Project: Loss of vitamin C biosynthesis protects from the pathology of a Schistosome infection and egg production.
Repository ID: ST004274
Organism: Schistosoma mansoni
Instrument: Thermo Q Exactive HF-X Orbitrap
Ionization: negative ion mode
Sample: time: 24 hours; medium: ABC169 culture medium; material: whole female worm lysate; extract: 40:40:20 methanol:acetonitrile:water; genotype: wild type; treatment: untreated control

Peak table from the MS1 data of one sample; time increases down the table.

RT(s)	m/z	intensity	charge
516	140.012	3.1e5	-
516	85.004	2.9e5	-
516	308.099	2.4e5	-
516	445.082	1.5e5	-
516	119.011	1.3e5	-
516	127.040	1.1e5	-
516	237.125	1.1e5	-
516	239.022	1.1e5	-
516	239.102	1.1e5	-
517	300.049	2.0e6	1
517	165.059	1.7e6	-
517	359.120	9.2e5	-
517	261.059	7.7e5	-
517	547.168	7.1e5	1
517	221.012	4.5e5	-
517	225.062	3.2e5	3
517	177.040	3.1e5	-
517	95.014	2.7e5	-
517	261.073	2.1e5	-
517	300.491	2.0e5	-
517	116.972	1.5e5	-
517	145.098	1.5e5	-
517	188.056	1.5e5	-
517	471.079	1.3e5	-
518	125.024	2.7e6	1
518	154.062	2.6e6	1
518	141.019	1.4e6	1
518	165.015	1.4e6	-
518	282.033	1.2e6	-
518	166.054	6.2e5	-
518	145.050	4.2e5	-
518	555.154	4.0e5	-
518	97.029	3.8e5	-
518	215.091	3.6e5	-
518	215.027	3.4e5	-
518	205.052	3.2e5	-
518	109.041	3.0e5	-
518	242.052	2.7e5	-
518	554.158	2.3e5	-
518	165.005	2.2e5	-
518	284.029	2.2e5	-
518	223.020	1.7e5	-
518	153.030	1.5e5	-
518	117.056	1.4e5	-
518	136.048	1.3e5	-
518	119.032	1.2e5	-
518	77.820	1.1e5	-
518	77.888	1.1e5	-
518	158.046	1.1e5	-
519	258.038	1.6e6	-
519	164.979	1.3e6	-
519	99.009	1.2e6	-
519	159.030	6.6e5	-
519	218.033	5.7e5	-
519	85.029	3.9e5	-
519	77.040	3.9e5	-
519	171.041	3.0e5	-
519	165.026	2.8e5	-
519	206.058	2.2e5	-
519	169.098	2.1e5	-
519	275.125	2.0e5	-
519	546.172	1.8e5	-
519	102.064	1.7e5	-
519	278.981	1.6e5	-
519	102.028	1.4e5	-
519	161.007	1.3e5	-
519	300.493	1.2e5	-
519	83.014	1.2e5	-
519	158.082	1.1e5	-
519	352.997	1.1e5	-
519	77.876	1.0e5	-
519	89.040	9.6e4	-
519	262.955	9.6e4	-
520	179.100	1.5e6	-
520	165.058	1.4e6	1
520	179.051	1.0e6	-
520	93.034	6.2e5	-
520	167.026	4.0e5	-
520	111.009	3.4e5	-
520	179.069	2.8e5	-
520	280.020	2.6e5	-
520	463.093	2.3e5	-
520	165.031	2.1e5	-
520	123.009	2.0e5	-
520	580.046	1.7e5	-
520	317.110	1.5e5	-
520	77.831	1.3e5	-
522	382.100	5.9e5	-
522	290.099	5.5e5	-
522	221.060	4.7e5	-
522	239.060	1.9e5	-
523	96.970	3.2e6	-
523	260.089	1.1e6	-
523	274.104	9.1e5	-
523	277.033	2.4e5	-
523	127.897	1.2e5	-
524	122.033	2.4e6	1
524	121.055	4.2e5	-
524	168.991	4.1e5	-
524	181.014	2.8e5	-
